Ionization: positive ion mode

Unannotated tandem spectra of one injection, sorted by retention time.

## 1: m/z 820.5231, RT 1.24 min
mzs <- c(301.2138, 325.2134, 335.2584, 433.3083, 481.2381, 499.1503, 598.4886, 637.4796, 637.5297, 638.1547, 638.4821, 639.4843, 640.4935, 761.4652, 761.4876, 762.4650, 762.4995, 763.4822)
intensities <- c(7, 6, 4, 4, 4, 5, 7, 100, 15, 4, 63, 10, 4, 22, 21, 8, 6, 8)

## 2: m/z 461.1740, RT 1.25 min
mzs <- c(198.9582, 313.2033, 315.2838, 317.2473, 318.2505, 325.2152, 326.2224, 330.1769, 337.2122, 355.2251, 363.3073, 379.8992, 409.3167, 420.2070, 421.2505, 441.4140, 447.2933, 447.3159)
intensities <- c(18, 22, 14, 66, 19, 100, 21, 13, 41, 21, 17, 14, 33, 13, 18, 13, 18, 13)

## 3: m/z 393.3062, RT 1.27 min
mzs <- c(195.1176, 207.1184, 209.1333, 213.1247, 215.1479, 221.1345, 223.1494, 227.1448, 239.1415, 241.1582, 251.1775, 267.1740, 305.2273, 325.2155, 337.2139, 375.3034, 376.3079, 393.3119)
intensities <- c(92, 21, 63, 24, 25, 21, 34, 38, 31, 41, 40, 100, 30, 23, 49, 99, 31, 60)

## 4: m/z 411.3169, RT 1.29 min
mzs <- c(195.1185, 198.1377, 222.1312, 236.1794, 237.1601, 269.1899, 287.1991, 313.2086, 331.1986, 331.2167, 341.2505, 375.3050, 377.3237, 379.3308, 391.3011, 393.3164, 395.3275, 409.3011)
intensities <- c(21, 21, 19, 19, 27, 59, 100, 27, 29, 29, 25, 26, 21, 25, 38, 62, 70, 26)

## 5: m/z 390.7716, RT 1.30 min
mzs <- c(195.1180, 197.1290, 198.9565, 207.1161, 208.1256, 223.1466, 227.0406, 227.1512, 239.1406, 241.1620, 249.1666, 251.1812, 285.9292, 294.1738, 305.2313, 325.2151, 375.2876, 375.3043)
intensities <- c(68, 39, 33, 30, 31, 83, 29, 40, 43, 65, 48, 100, 39, 30, 51, 62, 35, 80)

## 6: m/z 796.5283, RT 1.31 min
mzs <- c(226.9514, 288.9175, 301.2217, 327.2157, 327.2306, 339.1492, 523.3285, 598.5081, 613.4870, 737.4830, 776.5848, 780.5523, 780.6129, 780.6356, 781.5090, 781.5590, 794.5221, 794.5732)
intensities <- c(25, 6, 4, 5, 6, 4, 5, 6, 7, 5, 5, 100, 5, 9, 5, 44, 12, 17)

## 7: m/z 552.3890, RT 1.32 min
mzs <- c(226.9520, 236.8667, 239.0951, 254.9786, 258.1085, 299.0661, 304.8552, 316.8674, 330.8441, 371.1032, 441.7985, 477.8302, 483.1665, 484.1974, 534.3858, 534.4108, 550.4023, 550.6282)
intensities <- c(100, 18, 22, 22, 32, 31, 28, 29, 23, 22, 21, 20, 32, 21, 53, 31, 23, 97)

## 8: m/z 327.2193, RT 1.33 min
mzs <- c(203.0661, 203.1094, 212.2016, 219.1955, 230.8715, 233.2290, 238.8924, 239.0912, 240.9814, 256.9523, 265.1835, 270.9026, 271.1319, 302.9471, 309.1951, 310.2889, 325.2041, 325.2220)
intensities <- c(100, 46, 53, 58, 39, 44, 41, 49, 37, 46, 41, 46, 49, 44, 47, 41, 73, 100)

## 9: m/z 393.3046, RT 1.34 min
mzs <- c(195.1239, 197.0345, 197.1376, 198.9512, 215.1418, 221.1289, 227.1471, 229.1512, 251.1765, 252.1751, 277.2219, 320.9109, 325.2133, 327.2212, 375.3038, 377.3207, 390.7466, 393.3096)
intensities <- c(100, 12, 22, 10, 24, 13, 46, 11, 13, 10, 11, 16, 62, 62, 46, 39, 10, 30)

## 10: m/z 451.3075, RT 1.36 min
mzs <- c(221.1057, 226.9501, 237.0057, 239.1480, 243.9520, 246.9444, 278.8998, 312.9641, 313.9116, 316.0318, 320.9204, 356.9118, 367.2481, 409.2185, 435.3052, 436.3422, 449.2953, 449.3140)
intensities <- c(14, 16, 16, 100, 23, 30, 14, 14, 20, 14, 25, 19, 14, 14, 14, 14, 65, 61)

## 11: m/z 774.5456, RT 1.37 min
mzs <- c(226.9507, 226.9723, 285.0135, 294.9409, 297.0762, 342.2769, 371.0968, 453.1816, 497.3505, 592.5334, 756.5506, 756.6030, 757.5495, 758.5741, 772.5403, 772.5491, 772.5627, 774.5542)
intensities <- c(35, 8, 7, 8, 7, 9, 11, 8, 8, 7, 100, 7, 44, 11, 10, 15, 14, 49)

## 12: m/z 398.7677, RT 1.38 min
mzs <- c(199.1366, 201.1645, 209.1306, 216.1894, 243.8510, 254.8941, 262.9227, 271.2043, 277.2162, 278.2167, 297.2246, 309.2607, 313.2533, 314.2432, 379.3310, 379.3697, 381.3249, 397.2285)
intensities <- c(13, 21, 21, 13, 12, 19, 37, 39, 34, 18, 13, 19, 100, 19, 36, 21, 33, 13)

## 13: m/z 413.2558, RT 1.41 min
mzs <- c(197.1425, 199.1061, 201.1259, 215.1451, 247.1706, 269.1926, 277.9100, 278.8931, 287.1976, 301.1333, 301.1461, 301.1741, 323.2463, 384.9417, 393.3144, 394.3171, 411.3256, 411.3462)
intensities <- c(8, 6, 8, 9, 8, 15, 7, 14, 15, 16, 11, 7, 10, 6, 60, 22, 100, 22)

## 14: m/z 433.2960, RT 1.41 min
mzs <- c(205.1192, 226.9524, 294.8778, 295.9856, 305.1372, 306.1502, 313.2518, 317.9075, 317.9505, 320.9245, 333.9773, 339.2451, 348.9191, 375.3134, 378.8526, 417.8236, 431.2944, 431.3634)
intensities <- c(16, 100, 22, 15, 19, 20, 19, 22, 17, 16, 25, 18, 16, 21, 16, 28, 34, 22)

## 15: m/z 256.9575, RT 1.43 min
mzs <- c(195.1560, 197.0962, 199.9973, 210.9702, 215.0004, 215.0430, 219.9600, 225.0440, 226.0428, 226.1786, 239.1480, 239.1693, 241.0979, 243.1225, 255.1250)
intensities <- c(73, 70, 76, 87, 81, 81, 62, 100, 62, 62, 68, 32, 89, 27, 51)

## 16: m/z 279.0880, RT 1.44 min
mzs <- c(196.0081, 196.9243, 197.1456, 201.0453, 201.0833, 202.0548, 203.0032, 219.0544, 220.0566, 221.1285, 223.0264, 234.0995, 234.9646, 235.0326, 236.0287, 236.9374, 246.0816, 257.9176)
intensities <- c(12, 12, 13, 100, 15, 11, 34, 77, 20, 10, 10, 13, 10, 10, 11, 14, 10, 16)

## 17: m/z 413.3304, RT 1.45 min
mzs <- c(203.1773, 211.1479, 218.9498, 229.1604, 247.1672, 255.1957, 269.1962, 271.2038, 287.1977, 325.2512, 341.2567, 393.3155, 394.3117, 394.3298, 395.3308, 395.3871, 396.3330, 411.3257)
intensities <- c(5, 5, 5, 6, 8, 6, 4, 7, 5, 5, 5, 12, 8, 4, 100, 5, 20, 51)

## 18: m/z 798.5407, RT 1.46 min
mzs <- c(198.9541, 216.9240, 226.9499, 226.9805, 242.9238, 272.9447, 288.9154, 294.9409, 341.2617, 409.1715, 430.8154, 460.2162, 615.5028, 780.5375, 780.5612, 796.5540, 796.5888, 796.6485)
intensities <- c(13, 11, 62, 6, 9, 7, 10, 7, 8, 6, 7, 6, 7, 8, 18, 96, 100, 8)

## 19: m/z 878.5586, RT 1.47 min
mzs <- c(226.9524, 263.2401, 283.0175, 337.2791, 599.5039, 599.5606, 600.5083, 600.5828, 601.5085, 601.5448, 859.5204, 862.5571)
intensities <- c(3, 8, 10, 4, 100, 8, 46, 2, 13, 2, 2, 2)

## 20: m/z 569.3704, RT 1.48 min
mzs <- c(226.9468, 232.9088, 240.1599, 242.9268, 294.9432, 348.8505, 350.9567, 371.2260, 371.2737, 412.7905, 427.4395, 432.8515, 432.8781, 436.8582, 457.2511, 518.3212, 523.9868, 544.8976)
intensities <- c(68, 16, 13, 13, 23, 12, 21, 100, 13, 14, 14, 16, 13, 13, 21, 15, 16, 24)

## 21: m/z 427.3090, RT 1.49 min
mzs <- c(220.9324, 226.9519, 239.1502, 240.1585, 267.1720, 285.1804, 288.9214, 331.9183, 331.9343, 357.2426, 359.2484, 365.2841, 365.3613, 367.3035, 371.1926, 381.3205, 383.2974, 411.3340)
intensities <- c(76, 35, 69, 48, 66, 70, 61, 89, 62, 61, 44, 42, 33, 48, 35, 90, 56, 100)

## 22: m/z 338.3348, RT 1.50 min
mzs <- c(195.1774, 198.1858, 209.1884, 212.1995, 219.2059, 221.2257, 226.2094, 226.2208, 235.2397, 239.2417, 240.2342, 248.2476, 254.2382, 265.2530, 282.2794, 303.3060, 321.3172, 322.3214)
intensities <- c(11, 16, 14, 30, 14, 13, 17, 16, 12, 13, 41, 10, 11, 10, 11, 69, 100, 14)

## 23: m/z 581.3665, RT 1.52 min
mzs <- c(203.0515, 216.9191, 226.9459, 226.9527, 237.0882, 258.1096, 276.9341, 307.7939, 330.8404, 347.8867, 397.3616, 397.3766, 432.8977, 444.8684, 498.7757, 511.2118, 562.4281, 579.3582)
intensities <- c(33, 55, 55, 55, 37, 95, 33, 29, 38, 34, 84, 52, 38, 36, 33, 33, 100, 41)

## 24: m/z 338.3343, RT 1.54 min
mzs <- c(198.1850, 205.1954, 212.2019, 223.2017, 223.2160, 226.2117, 233.2244, 240.2406, 247.2446, 254.2491, 261.2607, 268.2578, 279.2728, 282.2767, 303.3065, 304.3090, 321.3174, 322.3188)
intensities <- c(22, 13, 15, 11, 10, 16, 15, 17, 23, 15, 9, 11, 9, 13, 77, 14, 100, 17)

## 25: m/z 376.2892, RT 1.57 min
mzs <- c(196.1367, 205.0535, 205.1214, 208.8875, 226.9528, 237.1637, 251.1891, 267.1740, 274.1803, 279.0967, 304.9220, 307.9447, 308.9206, 309.9438, 315.2240, 316.9277, 318.9503, 343.2464)
intensities <- c(51, 53, 53, 53, 53, 100, 49, 53, 58, 49, 60, 56, 49, 54, 47, 54, 47, 47)

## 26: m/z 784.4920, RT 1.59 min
mzs <- c(226.9517, 245.2248, 263.2364, 264.2369, 337.2750, 350.2726, 351.2780, 599.5033, 599.5590, 599.5756, 600.5077, 601.5113)
intensities <- c(4, 5, 13, 3, 10, 3, 2, 100, 4, 2, 36, 8)

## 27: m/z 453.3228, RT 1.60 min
mzs <- c(199.0956, 235.1731, 239.1500, 240.1433, 240.1539, 247.9389, 249.9436, 278.2100, 354.9145, 379.8335, 393.3144, 423.2973, 423.3257, 437.3370, 451.3003, 451.3198, 451.3563, 451.3733)
intensities <- c(9, 11, 100, 17, 13, 9, 10, 10, 23, 9, 13, 9, 9, 10, 25, 74, 15, 13)

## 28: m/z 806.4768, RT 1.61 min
mzs <- c(207.9969, 208.9975, 226.9518, 263.2354, 439.2253, 575.5097, 576.5143, 599.5096, 600.5086, 600.5176, 601.5242, 615.4921, 621.4756, 736.5265, 737.5446, 785.5891, 803.5792, 804.6077)
intensities <- c(100, 8, 22, 6, 7, 14, 4, 18, 10, 9, 6, 5, 12, 5, 5, 12, 5, 9)

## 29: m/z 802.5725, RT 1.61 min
mzs <- c(208.0006, 226.9420, 226.9553, 401.2957, 512.9161, 576.4976, 599.4971, 599.5299, 601.5055, 736.5314, 782.5571, 784.5899, 784.6437, 785.5842, 785.6232, 786.5925, 799.5641, 800.5765)
intensities <- c(70, 23, 37, 14, 15, 16, 34, 27, 13, 16, 14, 100, 20, 38, 23, 20, 74, 67)

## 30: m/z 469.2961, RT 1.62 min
mzs <- c(200.9519, 281.3062, 283.1758, 301.1407, 328.8654, 328.9248, 331.9215, 332.9029, 371.2103, 392.7796, 401.2963, 401.3352, 413.2666, 422.8408, 453.3381, 467.2999, 467.3819, 467.4203)
intensities <- c(19, 16, 100, 13, 12, 20, 28, 12, 14, 14, 83, 23, 24, 14, 18, 13, 13, 13)

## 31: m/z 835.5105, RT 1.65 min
mzs <- c(226.9518, 423.1840, 461.2042, 471.1611, 473.1896, 575.5021, 576.4977, 576.5200, 599.5060, 600.5049, 719.4706, 741.4367, 741.4619, 763.4368, 764.4421, 777.3938, 809.3292, 818.3841)
intensities <- c(16, 9, 15, 10, 9, 100, 26, 28, 18, 10, 14, 14, 14, 26, 15, 10, 8, 8)

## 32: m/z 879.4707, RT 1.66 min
mzs <- c(226.9514, 286.9886, 287.9907, 304.9995, 461.2040, 462.2018, 510.1432, 601.5228, 741.4506, 763.4321, 763.4937, 764.4066, 764.4327, 764.4863, 818.3895, 831.4156, 832.3990, 832.4211)
intensities <- c(15, 100, 11, 11, 43, 13, 20, 33, 17, 96, 10, 17, 59, 9, 10, 54, 24, 33)

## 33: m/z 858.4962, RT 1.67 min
mzs <- c(226.9524, 265.0099, 283.0185, 284.0292, 286.9882, 461.2028, 461.2259, 462.2016, 575.5094, 576.5076, 578.5072, 741.4181, 741.4431, 742.4466, 763.4261, 763.4510, 809.4269, 810.3997)
intensities <- c(10, 7, 100, 7, 10, 34, 9, 9, 11, 14, 8, 12, 24, 11, 11, 11, 9, 6)

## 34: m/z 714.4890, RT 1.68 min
mzs <- c(245.2268, 263.2368, 264.2402, 337.2741, 338.2766, 417.2401, 599.5046, 599.5902, 600.5063, 601.5135, 697.4819, 698.4850)
intensities <- c(3, 14, 3, 12, 3, 5, 100, 3, 50, 11, 7, 4)

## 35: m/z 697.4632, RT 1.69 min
mzs <- c(226.9528, 286.1815, 291.1778, 299.0537, 299.9465, 304.8926, 310.1810, 317.2848, 337.2719, 373.8635, 449.9163, 461.2000, 507.7910, 599.5029, 600.4913, 600.5144, 617.1080, 642.6437)
intensities <- c(10, 9, 8, 9, 7, 8, 8, 8, 32, 9, 7, 11, 8, 100, 26, 18, 7, 8)

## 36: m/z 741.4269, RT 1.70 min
mzs <- c(305.2453, 461.2031, 462.2079, 599.4948, 739.4891)
intensities <- c(4, 100, 24, 2, 3)

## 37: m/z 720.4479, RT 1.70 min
mzs <- c(226.9531, 263.2405, 264.2427, 337.2827, 338.2755, 377.2206, 439.2176, 457.2313, 461.1996, 599.5043, 600.5085, 601.5110, 602.5192, 602.5490, 621.4901, 621.5393, 622.4613, 622.4910)
intensities <- c(22, 33, 44, 14, 15, 12, 21, 34, 10, 55, 42, 18, 24, 13, 100, 10, 14, 52)

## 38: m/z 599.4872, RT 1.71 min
mzs <- c(215.1306, 221.1398, 226.9297, 227.1396, 288.9186, 301.1115, 317.8795, 327.9859, 330.8515, 345.2374, 354.9176, 413.1545, 452.7521, 461.1974, 461.2142, 466.8069, 563.6687, 574.3897)
intensities <- c(44, 42, 47, 40, 57, 43, 45, 58, 68, 42, 73, 47, 42, 71, 100, 42, 44, 47)

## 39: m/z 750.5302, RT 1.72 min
mzs <- c(320.2554, 496.3249, 570.4767, 588.4969, 588.5019)
intensities <- c(57, 100, 41, 63, 56)

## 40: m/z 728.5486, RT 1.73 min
mzs <- c(247.2437, 259.2429, 272.2585, 276.2684, 277.2726, 294.2786, 338.3033, 368.3187, 530.4926, 531.5001, 532.5090, 548.5035, 549.5063, 550.5174, 566.5146, 710.5566, 711.5615, 712.5612)
intensities <- c(4, 11, 15, 100, 27, 12, 3, 6, 21, 7, 4, 54, 21, 3, 5, 76, 36, 11)

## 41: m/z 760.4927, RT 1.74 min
mzs <- c(239.2381, 263.2359, 313.2734, 337.2728, 350.2670, 575.5039, 575.5638, 576.5063, 576.5641, 577.5114)
intensities <- c(6, 5, 7, 5, 7, 100, 6, 48, 2, 8)

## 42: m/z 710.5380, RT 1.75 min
mzs <- c(226.9502, 260.2439, 263.2348, 272.2612, 276.2694, 277.2776, 294.2839, 337.2770, 417.2813, 530.4853, 531.4976, 548.5031, 571.4736, 599.4730, 599.5028, 599.5609, 600.5142, 697.4848)
intensities <- c(5, 3, 9, 3, 25, 7, 5, 6, 3, 9, 4, 6, 5, 7, 100, 4, 13, 4)

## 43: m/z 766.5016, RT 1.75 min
mzs <- c(194.9997, 216.9160, 226.9493, 338.2051, 360.8226, 424.8962, 575.5153, 576.5019, 577.5101, 578.5138, 578.5658, 751.5444, 762.5126, 764.4900, 764.5010, 764.5120, 764.5261, 764.5562)
intensities <- c(27, 25, 79, 22, 22, 23, 71, 100, 88, 68, 32, 21, 23, 49, 44, 35, 34, 34)

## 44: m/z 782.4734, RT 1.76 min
mzs <- c(207.9980, 226.9525, 239.2352, 263.2391, 413.2755, 415.2222, 433.2307, 575.5041, 575.5533, 576.5013, 576.5760, 597.4803, 598.4837, 780.5530)
intensities <- c(100, 4, 4, 4, 2, 4, 3, 22, 3, 8, 2, 6, 3, 3)

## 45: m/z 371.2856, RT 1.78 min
mzs <- c(201.1613, 215.1772, 227.1834, 228.1605, 234.9364, 255.1751, 267.1865, 268.0154, 268.2608, 271.2447, 273.1749, 287.2016, 301.2018, 338.1210, 353.2749, 353.2887, 353.3207, 368.4297)
intensities <- c(77, 41, 34, 34, 39, 46, 36, 38, 100, 52, 62, 49, 41, 38, 57, 50, 43, 40)

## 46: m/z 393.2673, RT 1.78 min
mzs <- c(195.1197, 197.1327, 220.1221, 223.1406, 236.1642, 237.1589, 237.1706, 239.1409, 249.1650, 249.1786, 250.1729, 251.1794, 267.1736, 331.2571, 375.3040, 375.3451, 376.3115, 377.3179)
intensities <- c(36, 9, 17, 12, 10, 12, 11, 10, 31, 10, 14, 15, 11, 10, 100, 14, 36, 10)

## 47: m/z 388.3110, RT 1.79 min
mzs <- c(198.1347, 201.1622, 215.1775, 219.2133, 223.1478, 231.2116, 251.1849, 259.1718, 269.1919, 273.1838, 279.2302, 287.1982, 293.2410, 335.2704, 353.2878, 353.3160, 353.3233, 371.2928)
intensities <- c(32, 80, 20, 19, 33, 20, 33, 25, 24, 44, 26, 49, 19, 40, 100, 20, 20, 47)

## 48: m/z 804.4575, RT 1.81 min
mzs <- c(226.9537, 393.2759, 433.3015, 437.1999, 461.2038, 461.2221, 462.2069, 575.5078, 717.4472, 718.4418, 718.5294, 738.5358, 739.4177, 739.4500, 801.5612, 802.5074, 802.5364, 802.5636)
intensities <- c(30, 14, 9, 28, 31, 10, 9, 8, 100, 43, 8, 7, 11, 12, 15, 21, 16, 11)

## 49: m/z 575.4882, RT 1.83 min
mzs <- c(199.1301, 200.9574, 224.1434, 226.9514, 335.8084, 336.8050, 336.9202, 337.8340, 422.9005, 437.1980, 451.1997, 461.2079, 463.1989, 476.8253, 489.8058, 499.8607, 503.8411, 561.3088)
intensities <- c(28, 28, 33, 100, 31, 40, 36, 28, 26, 27, 28, 38, 30, 28, 33, 27, 39, 26)

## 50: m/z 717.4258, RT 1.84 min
mzs <- c(226.9427, 226.9530, 264.2646, 437.1806, 437.2063, 437.2525, 438.2073, 461.2044, 461.2642, 462.1863, 462.2137, 462.2498, 463.2066, 599.5018, 599.5327, 600.5060, 601.5057, 601.5266)
intensities <- c(4, 4, 4, 4, 43, 3, 12, 100, 3, 5, 14, 4, 5, 10, 4, 12, 4, 4)

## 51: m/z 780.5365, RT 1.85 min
mzs <- c(206.0197, 207.9980, 226.9519, 288.9229, 437.2027, 437.2127, 461.2031, 523.1835, 575.5059, 577.5068, 598.4977, 599.5026, 717.4332, 718.4538, 733.4075, 734.4172, 739.4338, 739.4864)
intensities <- c(17, 25, 52, 14, 26, 23, 22, 18, 30, 13, 14, 16, 19, 16, 63, 41, 100, 14)

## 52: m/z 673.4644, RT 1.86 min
mzs <- c(208.0455, 227.9455, 239.2522, 240.2453, 245.2191, 288.1738, 460.2944, 477.8554, 478.9971, 488.8943, 491.8789, 492.3799, 525.8082, 534.8165, 562.4784, 575.5009, 576.5172, 577.5381)
intensities <- c(16, 14, 13, 13, 18, 14, 13, 15, 16, 16, 20, 17, 13, 14, 16, 100, 27, 14)

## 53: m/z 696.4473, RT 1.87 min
mzs <- c(221.2276, 226.9506, 263.2474, 313.2723, 337.2751, 433.2262, 433.2388, 446.8839, 575.5016, 576.5129, 578.5073, 578.5245, 579.5081, 597.4813, 597.5005, 597.5278, 598.4844, 599.4878)
intensities <- c(17, 35, 13, 27, 23, 18, 16, 14, 99, 51, 20, 14, 15, 100, 51, 14, 22, 21)

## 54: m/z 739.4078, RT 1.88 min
mzs <- c(226.9501, 276.2688, 337.1450, 437.1971, 461.1933, 461.2075, 530.7742, 562.5227, 565.4380, 581.5218, 597.4839, 598.4918, 652.1434, 695.4860, 724.5597, 724.5809, 737.4976, 739.4106)
intensities <- c(59, 100, 13, 26, 21, 30, 13, 40, 15, 17, 22, 16, 18, 17, 57, 64, 16, 18)

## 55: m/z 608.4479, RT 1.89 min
mzs <- c(198.9521, 200.9529, 224.9164, 226.9541, 244.9745, 270.8597, 299.0629, 309.2731, 326.0814, 355.8840, 362.8703, 375.4131, 377.8759, 414.9081, 439.2297, 470.8905, 515.8011, 517.5618)
intensities <- c(19, 30, 16, 100, 18, 15, 20, 25, 18, 23, 20, 15, 18, 18, 16, 18, 16, 17)

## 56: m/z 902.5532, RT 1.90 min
mzs <- c(200.9440, 226.9508, 250.0455, 263.2399, 307.1052, 536.8505, 599.5071, 600.5099, 764.5706, 764.6248, 764.8497, 765.5659, 766.5711, 768.5135, 805.2383, 835.1253, 842.1094, 884.5688)
intensities <- c(19, 100, 15, 37, 13, 14, 68, 46, 58, 13, 14, 33, 13, 16, 14, 16, 14, 16)

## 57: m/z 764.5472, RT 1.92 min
mzs <- c(200.9542, 218.9178, 226.9497, 226.9829, 243.9440, 268.9623, 288.9207, 292.9515, 334.2777, 341.2838, 379.1178, 483.2783, 496.3554, 503.2135, 575.5022, 603.5121, 738.4291, 761.5280)
intensities <- c(18, 20, 100, 22, 19, 20, 23, 15, 22, 17, 15, 19, 21, 24, 17, 17, 16, 31)

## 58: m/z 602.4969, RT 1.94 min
mzs <- c(216.9260, 225.9208, 226.9518, 227.1834, 232.9085, 238.1383, 243.1655, 288.9090, 354.9872, 368.9580, 398.8973, 415.2449, 415.2589, 426.9423, 474.7232, 485.9249, 506.9117, 569.8458)
intensities <- c(28, 29, 100, 37, 30, 29, 31, 45, 29, 38, 46, 46, 41, 32, 35, 33, 29, 30)

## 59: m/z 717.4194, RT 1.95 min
mzs <- c(226.9503, 243.9431, 263.2451, 306.2825, 308.9044, 337.2678, 352.9194, 439.2407, 461.1905, 461.2075, 573.4891, 573.5081, 574.4951, 600.5004, 601.4948, 601.5183, 602.5266, 602.5438)
intensities <- c(46, 10, 10, 11, 10, 15, 9, 10, 16, 39, 33, 25, 47, 14, 24, 100, 28, 15)

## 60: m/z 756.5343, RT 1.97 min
mzs <- c(216.9215, 226.9507, 226.9682, 242.9193, 413.2060, 469.3339, 487.9330, 494.3343, 502.3168, 575.5143, 578.8776, 582.8699, 656.7987, 687.7059, 753.5543, 753.5733, 754.5281, 754.6110)
intensities <- c(19, 100, 29, 29, 14, 14, 15, 35, 15, 17, 22, 17, 17, 14, 20, 41, 19, 19)
